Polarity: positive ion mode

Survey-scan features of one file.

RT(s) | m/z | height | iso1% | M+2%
859 | 508.483 | 1.9e1 | - | -
859 | 673.408 | 2.9e1 | - | -
859 | 165.986 | 2.3e1 | - | -
859 | 178.984 | 1.4e1 | - | -
860 | 141.955 | 3.2e1 | - | -
860 | 157.080 | 2.3e1 | - | -
860 | 480.452 | 2.0e1 | - | -
861 | 101.068 | 2.3e1 | - | -
861 | 580.581 | 2.1e1 | - | -
862 | 594.589 | 2.0e1 | - | -
862 | 487.357 | 2.3e1 | - | -
862 | 137.962 | 1.5e1 | - | -
863 | 140.992 | 4.5e1 | - | -
863 | 115.961 | 2.7e1 | - | -
863 | 466.264 | 4.4e1 | - | -
863 | 100.009 | 2.0e1 | - | -
863 | 578.178 | 1.8e1 | - | -
864 | 243.888 | 5.5e1 | - | -
864 | 154.967 | 1.5e1 | - | -
865 | 550.532 | 2.2e1 | - | -
865 | 223.984 | 4.2e1 | - | -
865 | 466.437 | 2.7e1 | - | -
865 | 578.567 | 2.0e1 | - | -
866 | 516.454 | 1.4e1 | - | -
866 | 290.599 | 1.3e1 | - | -
866 | 101.069 | 2.9e1 | - | -
866 | 110.018 | 2.5e1 | - | -
866 | 467.264 | 2.2e1 | - | -
867 | 443.330 | 3.1e1 | - | -
867 | 452.415 | 2.3e1 | - | -
867 | 157.086 | 2.1e1 | - | -
867 | 487.369 | 1.9e1 | - | -
867 | 524.508 | 1.8e1 | - | -
867 | 313.914 | 1.5e1 | - | -
867 | 115.964 | 2.6e1 | - | -
867 | 241.881 | 2.5e1 | - | -
867 | 606.588 | 1.8e1 | - | -
868 | 270.091 | 5.2e1 | - | -
868 | 483.256 | 3.7e1 | - | -
868 | 117.959 | 1.6e1 | - | -
868 | 440.415 | 1.3e1 | - | -
868 | 553.541 | 1.2e1 | - | -
868 | 114.009 | 1.1e1 | - | -
869 | 145.953 | 2.9e1 | - | -
869 | 492.444 | 2.7e1 | - | -
869 | 468.446 | 2.0e1 | - | -
869 | 616.409 | 1.4e1 | - | -
869 | 143.957 | 6.6e1 | - | -
869 | 144.980 | 1.8e1 | - | -
870 | 480.447 | 2.6e1 | - | -
870 | 564.551 | 2.3e1 | - | -
870 | 532.486 | 1.6e1 | - | -
870 | 561.525 | 1.4e1 | - | -
870 | 137.967 | 1.4e1 | - | -
870 | 464.401 | 1.3e1 | - | -
870 | 508.481 | 2.7e1 | - | -
870 | 538.518 | 2.2e1 | - | -
870 | 100.011 | 2.1e1 | - | -
870 | 552.543 | 2.0e1 | - | -
871 | 270.095 | 5.8e1 | 28 | -
871 | 312.263 | 2.4e1 | - | -
871 | 646.625 | 1.5e1 | - | -
871 | 506.256 | 4.9e1 | 38 | -
871 | 520.476 | 2.2e1 | - | -
871 | 540.540 | 1.9e1 | - | -
871 | 512.504 | 1.7e1 | - | -
871 | 545.497 | 1.1e1 | - | -
872 | 540.198 | 2.6e1 | - | -
872 | 548.515 | 2.0e1 | - | -
872 | 987.499 | 1.3e1 | - | -
872 | 751.489 | 1.2e1 | - | -
872 | 117.954 | 1.1e1 | - | -
872 | 241.886 | 2.3e1 | - | -
872 | 602.551 | 1.7e1 | - | -
873 | 504.458 | 2.0e1 | - | -
873 | 536.498 | 3.4e1 | - | -
873 | 454.433 | 2.2e1 | - | -
873 | 563.547 | 1.2e1 | - | -
874 | 618.584 | 2.4e1 | - | -
874 | 578.556 | 2.3e1 | - | -
874 | 566.563 | 2.2e1 | - | -
874 | 632.613 | 1.4e1 | - | -
874 | 621.606 | 1.2e1 | - | -
874 | 142.988 | 2.7e1 | - | -
874 | 590.563 | 2.3e1 | - | -
874 | 537.178 | 1.8e1 | - | -
874 | 525.504 | 1.1e1 | - | -
875 | 495.464 | 1.3e1 | - | -
875 | 113.016 | 3.4e1 | - | -
875 | 526.541 | 1.9e1 | - | -
875 | 518.455 | 1.8e1 | - | -
875 | 185.988 | 1.1e1 | - | -
876 | 537.187 | 1.7e1 | - | -
876 | 638.630 | 1.7e1 | - | -
876 | 483.269 | 1.5e1 | - | -
876 | 580.566 | 2.7e1 | 48 | -
876 | 165.988 | 2.0e1 | - | -
876 | 651.641 | 1.2e1 | - | -
877 | 518.468 | 2.9e1 | - | -
877 | 567.547 | 1.4e1 | - | -
877 | 511.499 | 1.3e1 | - | -
877 | 508.485 | 3.1e1 | - | -
877 | 549.516 | 1.3e1 | - | -
877 | 572.513 | 1.2e1 | - | -
878 | 604.564 | 2.6e1 | - | -
878 | 468.452 | 2.5e1 | - | -
879 | 622.636 | 2.3e1 | - | -
879 | 113.968 | 1.2e1 | - | -
879 | 284.906 | 2.7e1 | - | -
879 | 484.473 | 1.8e1 | - | -
879 | 615.396 | 1.7e1 | - | -
879 | 507.477 | 1.7e1 | - | -
879 | 595.594 | 1.2e1 | - | -
879 | 178.988 | 1.2e1 | - | -
880 | 140.994 | 4.8e1 | - | -
880 | 113.016 | 3.2e1 | - | -
880 | 550.520 | 3.0e1 | - | -
880 | 551.531 | 1.6e1 | - | -
880 | 101.965 | 1.2e1 | - | -
880 | 552.546 | 2.8e1 | - | -
880 | 143.069 | 1.4e1 | - | -
881 | 534.490 | 2.8e1 | - | -
881 | 115.964 | 2.5e1 | - | -
881 | 576.541 | 2.3e1 | - | -
881 | 241.882 | 2.0e1 | - | -
881 | 165.988 | 1.7e1 | - | -
881 | 591.591 | 1.7e1 | - | -
881 | 605.590 | 1.4e1 | - | -
881 | 637.299 | 6.9e1 | - | -
881 | 141.984 | 4.3e1 | - | -
881 | 538.525 | 2.8e1 | - | -
881 | 504.447 | 2.8e1 | - | -
881 | 650.631 | 1.5e1 | - | -
881 | 440.431 | 1.1e1 | - | -
882 | 492.451 | 3.1e1 | - | -
882 | 270.095 | 2.1e1 | - | -
882 | 630.581 | 1.9e1 | - | -
882 | 567.567 | 1.7e1 | - | -
882 | 507.270 | 2.7e1 | - | -
882 | 574.529 | 2.5e1 | - | -
882 | 100.012 | 2.3e1 | - | -
882 | 224.990 | 1.5e1 | - | -
883 | 578.549 | 3.4e1 | - | -
883 | 482.467 | 3.3e1 | - | -
883 | 541.549 | 1.2e1 | - | -
883 | 660.658 | 1.2e1 | - | -
883 | 688.662 | 1.1e1 | - | -
883 | 494.464 | 3.1e1 | - | -
883 | 574.537 | 1.9e1 | - | -
883 | 529.370 | 1.6e1 | - | -
883 | 101.007 | 1.3e1 | - | -
884 | 566.550 | 3.7e1 | - | -
884 | 313.270 | 3.4e1 | - | -
884 | 490.429 | 2.5e1 | - | -
884 | 634.608 | 2.4e1 | - | -
884 | 141.954 | 2.1e1 | - | -
884 | 637.637 | 1.2e1 | - | -
884 | 550.538 | 3.2e1 | - | -
884 | 616.407 | 3.1e1 | - | -
884 | 638.667 | 1.7e1 | - | -
884 | 519.459 | 1.2e1 | - | -
884 | 603.578 | 1.2e1 | - | -
885 | 546.502 | 2.6e1 | - | -
885 | 464.434 | 2.0e1 | - | -
885 | 565.542 | 1.2e1 | - | -
885 | 552.545 | 2.9e1 | - | -
885 | 548.501 | 2.7e1 | - | -
885 | 560.500 | 2.0e1 | - | -
885 | 600.543 | 1.7e1 | - | -
885 | 573.507 | 1.2e1 | - | -
886 | 520.478 | 3.9e1 | - | -
886 | 620.613 | 2.7e1 | - | -
886 | 632.598 | 2.0e1 | - | -
886 | 516.459 | 1.6e1 | - | -
886 | 617.577 | 1.5e1 | - | -
886 | 510.501 | 3.4e1 | - | -
886 | 608.599 | 3.1e1 | - | -
886 | 313.901 | 1.6e1 | - | -
887 | 245.879 | 3.8e1 | - | -
887 | 532.477 | 3.1e1 | - | -
887 | 538.537 | 3.0e1 | - | -
887 | 615.420 | 1.9e1 | - | -
887 | 600.401 | 1.1e1 | - | -
887 | 508.482 | 3.4e1 | - | -
887 | 623.611 | 1.2e1 | - | -
888 | 496.487 | 3.5e1 | - | -
888 | 610.614 | 3.5e1 | - | -
888 | 480.450 | 3.2e1 | - | -
888 | 578.562 | 3.2e1 | - | -
888 | 553.546 | 1.5e1 | - | -
888 | 493.451 | 1.4e1 | - | -
888 | 114.019 | 1.1e1 | - | -
889 | 506.466 | 4.1e1 | - | -
889 | 115.966 | 2.4e1 | - | -
889 | 662.642 | 2.0e1 | - | -
889 | 517.452 | 1.1e1 | - | -
889 | 647.637 | 1.1e1 | - | -
889 | 606.594 | 3.0e1 | - | -
889 | 241.884 | 2.8e1 | - | -
889 | 530.460 | 2.2e1 | - | -
890 | 873.505 | 5.5e1 | - | -
890 | 635.631 | 1.8e1 | - | -
890 | 619.590 | 1.7e1 | - | -
891 | 243.884 | 6.8e1 | 22 | -
891 | 594.596 | 2.8e1 | - | -
891 | 644.588 | 2.0e1 | - | -
891 | 113.962 | 1.6e1 | - | -
891 | 642.577 | 1.5e1 | - | -
891 | 456.439 | 1.5e1 | - | -
891 | 472.473 | 1.4e1 | - | -
891 | 560.508 | 3.5e1 | - | -
891 | 504.447 | 2.3e1 | - | -
891 | 490.435 | 2.3e1 | - | -
891 | 465.257 | 2.2e1 | - | -
891 | 601.541 | 1.6e1 | - | -
891 | 688.654 | 1.4e1 | - | -
891 | 143.073 | 1.3e1 | - | -
892 | 507.269 | 3.6e1 | - | -
892 | 492.449 | 2.9e1 | - | -
892 | 466.432 | 2.5e1 | - | -
892 | 523.490 | 2.3e1 | - | -
892 | 555.552 | 1.6e1 | - | -
892 | 592.573 | 3.9e1 | - | -
892 | 552.541 | 3.9e1 | - | -
892 | 478.433 | 2.7e1 | - | -
892 | 469.460 | 1.3e1 | - | -
892 | 479.428 | 1.1e1 | - | -
893 | 548.523 | 3.6e1 | - | -
893 | 622.600 | 3.3e1 | - | -
893 | 599.405 | 2.5e1 | - | -
893 | 497.495 | 1.9e1 | - | -
893 | 399.313 | 1.4e1 | - | -
893 | 602.560 | 3.2e1 | - | -
893 | 512.508 | 2.6e1 | - | -
893 | 101.010 | 1.4e1 | - | -
894 | 524.513 | 4.3e1 | - | -
894 | 532.485 | 4.1e1 | - | -
894 | 510.489 | 3.9e1 | - | -
894 | 526.530 | 2.7e1 | - | -
895 | 594.585 | 3.9e1 | - | -
895 | 562.522 | 3.7e1 | - | -
895 | 568.577 | 3.0e1 | - | -
895 | 636.629 | 2.4e1 | - | -
895 | 115.961 | 2.3e1 | - | -
895 | 664.675 | 1.6e1 | - | -
895 | 615.563 | 1.4e1 | - | -
895 | 518.457 | 3.1e1 | - | -
895 | 468.443 | 2.8e1 | - | -
895 | 644.605 | 2.3e1 | - | -
895 | 535.501 | 2.0e1 | - | -
895 | 114.013 | 1.4e1 | - | -
896 | 540.539 | 3.0e1 | - | -
896 | 632.593 | 2.4e1 | - | -
896 | 452.408 | 2.1e1 | - | -
896 | 539.528 | 2.0e1 | - | -
896 | 478.439 | 1.9e1 | - | -
896 | 494.463 | 4.5e1 | - | -
896 | 590.558 | 3.2e1 | - | -
896 | 509.491 | 2.5e1 | - | -
896 | 453.776 | 2.3e1 | - | -
896 | 523.501 | 2.3e1 | - | -
896 | 581.581 | 1.8e1 | - | -
896 | 551.518 | 1.6e1 | - | -
896 | 493.450 | 1.2e1 | - | -
897 | 650.639 | 2.8e1 | - | -
897 | 620.603 | 4.4e1 | - | -
897 | 562.530 | 4.3e1 | - | -
897 | 101.070 | 3.7e1 | - | -
897 | 616.397 | 3.3e1 | - | -
897 | 572.512 | 2.6e1 | - | -
897 | 656.595 | 2.2e1 | - | -
897 | 662.650 | 1.9e1 | - | -
897 | 495.472 | 1.8e1 | - | -
898 | 157.083 | 4.5e1 | - | -
898 | 614.558 | 2.7e1 | - | -
898 | 110.014 | 2.4e1 | - | -
898 | 558.490 | 2.3e1 | - | -
898 | 628.584 | 2.2e1 | - | -
898 | 511.497 | 1.8e1 | - | -
898 | 224.985 | 1.6e1 | - | -
898 | 154.967 | 1.2e1 | - | -
898 | 443.332 | 1.2e1 | - | -
898 | 580.572 | 5.0e1 | - | -
898 | 576.545 | 4.1e1 | - | -
898 | 616.572 | 3.1e1 | - | -
898 | 101.506 | 2.6e1 | - | -
898 | 670.593 | 1.8e1 | - | -
898 | 100.960 | 1.7e1 | - | -
898 | 442.436 | 1.4e1 | - | -
898 | 513.518 | 1.4e1 | - | -
898 | 103.959 | 1.2e1 | - | -
899 | 554.562 | 3.4e1 | - | -
899 | 521.483 | 2.5e1 | - | -
899 | 674.653 | 2.1e1 | - | -
899 | 534.494 | 5.2e1 | - | -
899 | 604.577 | 4.2e1 | - | -
899 | 568.582 | 3.5e1 | - | -
899 | 241.882 | 2.7e1 | - | -
899 | 530.479 | 2.4e1 | - | -
900 | 582.578 | 4.0e1 | - | -
900 | 100.955 | 1.8e1 | - | -
900 | 223.987 | 5.7e1 | - | -
900 | 578.553 | 4.9e1 | - | -
900 | 622.618 | 4.2e1 | - | -
900 | 245.880 | 3.8e1 | - | -
900 | 590.557 | 3.8e1 | - | -
900 | 284.914 | 3.0e1 | - | -
900 | 514.519 | 1.2e1 | - | -
900 | 712.671 | 1.1e1 | - | -
901 | 145.956 | 5.1e1 | - | -
901 | 115.967 | 4.5e1 | - | -
901 | 506.462 | 4.2e1 | - | -
901 | 623.608 | 1.8e1 | - | -
901 | 560.515 | 3.8e1 | - | -
901 | 523.498 | 3.1e1 | - | -
901 | 110.018 | 2.5e1 | - | -
901 | 686.651 | 2.0e1 | - | -
901 | 694.659 | 1.1e1 | - | -
902 | 540.550 | 4.9e1 | - | -
902 | 534.504 | 4.7e1 | - | -
902 | 480.457 | 3.6e1 | - | -
902 | 413.281 | 2.8e1 | - | -
902 | 579.553 | 2.8e1 | - | -
902 | 337.166 | 2.5e1 | - | -
902 | 603.562 | 1.9e1 | - | -
902 | 286.906 | 1.8e1 | - | -
902 | 561.506 | 1.8e1 | - | -
902 | 573.522 | 1.1e1 | - | -
902 | 735.467 | 4.2e1 | - | -
902 | 632.608 | 3.6e1 | - | -
902 | 518.469 | 3.4e1 | - | -
902 | 124.962 | 1.3e1 | - | -
902 | 457.442 | 1.1e1 | - | -
903 | 646.619 | 4.1e1 | - | -
903 | 137.964 | 2.4e1 | - | -
903 | 484.479 | 3.0e1 | - | -
903 | 537.521 | 2.8e1 | - | -
903 | 676.661 | 2.5e1 | - | -
903 | 452.417 | 1.7e1 | - | -
903 | 140.958 | 1.7e1 | - | -
903 | 295.888 | 1.4e1 | - | -
904 | 548.512 | 5.8e1 | - | -
904 | 608.605 | 4.9e1 | - | -
904 | 593.583 | 3.0e1 | - | -
904 | 556.467 | 1.9e1 | - | -
904 | 483.462 | 1.9e1 | - | -
904 | 510.499 | 5.7e1 | 50 | -
904 | 496.485 | 5.5e1 | 44 | -
904 | 636.641 | 4.7e1 | - | -
904 | 532.475 | 4.2e1 | - | -
904 | 567.556 | 2.6e1 | - | -
904 | 241.885 | 2.6e1 | - | -
904 | 633.602 | 2.2e1 | - | -
904 | 670.611 | 1.8e1 | - | -
905 | 223.985 | 6.9e1 | - | -
905 | 101.070 | 4.9e1 | - | -
905 | 618.588 | 3.9e1 | - | -
905 | 495.472 | 2.2e1 | - | -
905 | 623.622 | 2.1e1 | - | -
905 | 256.905 | 1.8e1 | - | -
905 | 578.562 | 4.6e1 | - | -
905 | 507.457 | 1.8e1 | - | -
905 | 167.986 | 1.7e1 | - | -
906 | 735.453 | 6.0e1 | 59 | -
906 | 538.525 | 5.8e1 | - | -
906 | 574.517 | 4.1e1 | - | -
906 | 141.954 | 3.8e1 | - | -
906 | 642.588 | 3.6e1 | - | -
906 | 616.580 | 3.3e1 | - | -
906 | 554.420 | 2.9e1 | - | -
906 | 603.397 | 2.7e1 | - | -
906 | 605.578 | 2.1e1 | - | -
906 | 564.537 | 6.1e1 | - | -
906 | 646.632 | 3.1e1 | - | -
906 | 600.539 | 2.9e1 | - | -
906 | 572.503 | 2.7e1 | - | -
906 | 581.579 | 2.7e1 | - | -
906 | 504.446 | 2.6e1 | - | -
906 | 633.618 | 2.0e1 | - | -
906 | 113.512 | 1.5e1 | - | -
907 | 482.459 | 4.4e1 | - | -
907 | 651.659 | 2.0e1 | - | -
907 | 702.674 | 1.9e1 | - | -
907 | 590.561 | 5.3e1 | - | -
907 | 604.569 | 5.0e1 | - | -
907 | 650.646 | 3.9e1 | - | -
907 | 674.649 | 3.3e1 | - | -
907 | 146.977 | 2.9e1 | - | -
907 | 117.959 | 2.7e1 | - | -
907 | 101.959 | 1.3e1 | - | -
908 | 468.446 | 3.4e1 | - | -
908 | 515.350 | 3.1e1 | - | -
908 | 483.479 | 1.6e1 | - | -
908 | 552.542 | 6.5e1 | 41 | -
908 | 520.484 | 5.5e1 | - | -
908 | 526.528 | 4.8e1 | - | -
908 | 101.067 | 4.5e1 | - | -
908 | 602.555 | 3.4e1 | - | -
908 | 565.537 | 3.3e1 | - | -
908 | 530.472 | 2.7e1 | - | -
